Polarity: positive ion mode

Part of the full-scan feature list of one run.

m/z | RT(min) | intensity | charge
236.070 | 0.91 | 1.0e4 | -
173.029 | 0.91 | 8.5e3 | 1
272.960 | 0.91 | 8.0e3 | -
322.076 | 0.91 | 5.4e3 | -
331.002 | 0.91 | 4.8e3 | -
331.998 | 0.91 | 3.1e3 | 1
204.979 | 0.91 | 2.4e3 | -
274.097 | 0.91 | 2.4e3 | -
304.065 | 0.91 | 2.2e3 | -
132.101 | 0.92 | 1.5e4 | -
86.096 | 0.92 | 1.2e4 | 1
344.059 | 0.92 | 4.6e3 | -
256.980 | 0.92 | 2.3e3 | -
216.053 | 0.92 | 1.6e4 | 1
211.058 | 0.93 | 8.4e3 | 1
270.131 | 0.93 | 1.6e4 | -
248.432 | 0.94 | 1.6e4 | -
257.975 | 0.95 | 6.9e3 | -
258.130 | 0.96 | 2.4e3 | -
230.889 | 0.96 | 2.2e3 | -
255.000 | 0.96 | 3.2e3 | -
357.080 | 0.96 | 2.8e3 | -
236.992 | 0.96 | 2.7e3 | -
239.966 | 0.96 | 2.4e3 | -
231.907 | 0.96 | 2.3e3 | -
338.039 | 0.99 | 2.4e3 | -
300.005 | 0.99 | 6.6e3 | -
359.042 | 0.99 | 4.7e3 | 1
292.083 | 0.99 | 4.4e3 | -
234.065 | 1.00 | 7.5e3 | -
319.153 | 1.00 | 7.0e3 | -
432.239 | 1.00 | 6.8e3 | 1
470.185 | 1.00 | 5.5e3 | 1
200.076 | 1.00 | 5.3e3 | -
360.181 | 1.00 | 4.4e3 | -
399.110 | 1.00 | 4.4e3 | -
268.020 | 1.00 | 3.3e3 | -
364.138 | 1.00 | 2.7e3 | -
403.101 | 1.00 | 2.6e3 | -
343.065 | 1.00 | 2.3e3 | -
347.149 | 1.00 | 1.0e4 | 1
301.143 | 1.00 | 9.3e3 | -
275.090 | 1.00 | 8.6e3 | -
229.087 | 1.00 | 4.5e3 | -
170.065 | 1.00 | 3.3e3 | -
238.036 | 1.00 | 2.7e3 | -
421.562 | 1.00 | 2.3e3 | 2
251.055 | 1.00 | 2.2e3 | -
317.116 | 1.00 | 2.2e3 | -
233.046 | 1.01 | 5.0e3 | -
385.128 | 1.01 | 1.0e4 | 1
429.550 | 1.01 | 4.1e3 | 2
88.953 | 1.02 | 1.9e4 | -
198.940 | 1.02 | 1.2e4 | -
194.154 | 1.02 | 1.1e4 | -
77.038 | 1.02 | 9.5e3 | -
318.878 | 1.02 | 8.3e3 | -
88.024 | 1.02 | 8.0e3 | -
151.035 | 1.02 | 6.6e3 | -
231.907 | 1.02 | 5.7e3 | -
297.924 | 1.02 | 4.8e3 | -
432.556 | 1.02 | 4.1e3 | -
101.950 | 1.02 | 3.3e3 | -
667.074 | 1.03 | 2.5e3 | 1
635.136 | 1.03 | 1.3e4 | 1
318.069 | 1.03 | 1.2e4 | 2
279.092 | 1.03 | 6.1e3 | -
673.082 | 1.03 | 4.4e3 | -
338.040 | 1.03 | 4.2e3 | -
689.054 | 1.03 | 3.9e3 | 1
328.054 | 1.03 | 2.5e3 | 2
327.056 | 1.04 | 1.5e4 | 2
538.125 | 1.04 | 5.8e3 | 1
269.569 | 1.04 | 3.2e3 | -
364.004 | 1.04 | 2.9e3 | -
242.562 | 1.04 | 2.7e3 | -
337.041 | 1.04 | 1.2e4 | 2
355.074 | 1.04 | 7.7e3 | -
130.050 | 1.04 | 7.7e3 | -
298.570 | 1.04 | 7.4e3 | 2
353.017 | 1.04 | 5.8e3 | 2
319.067 | 1.04 | 4.1e3 | 2
409.085 | 1.04 | 3.2e3 | -
394.017 | 1.04 | 3.2e3 | -
217.707 | 1.04 | 2.7e3 | -
387.006 | 1.04 | 2.4e3 | 2
334.044 | 1.05 | 5.3e3 | 2
412.987 | 1.05 | 3.3e3 | 2
357.080 | 1.05 | 3.1e3 | -
239.969 | 1.07 | 2.9e3 | -
218.974 | 1.07 | 2.3e3 | -
130.017 | 1.08 | 3.8e3 | -
239.966 | 1.08 | 3.6e3 | -
275.987 | 1.08 | 2.3e3 | -
189.007 | 1.09 | 4.0e3 | -
375.223 | 1.10 | 2.6e3 | 1
241.156 | 1.11 | 7.5e3 | -
258.130 | 1.11 | 3.3e3 | -
236.992 | 1.11 | 2.9e3 | -
279.096 | 1.12 | 5.1e3 | -
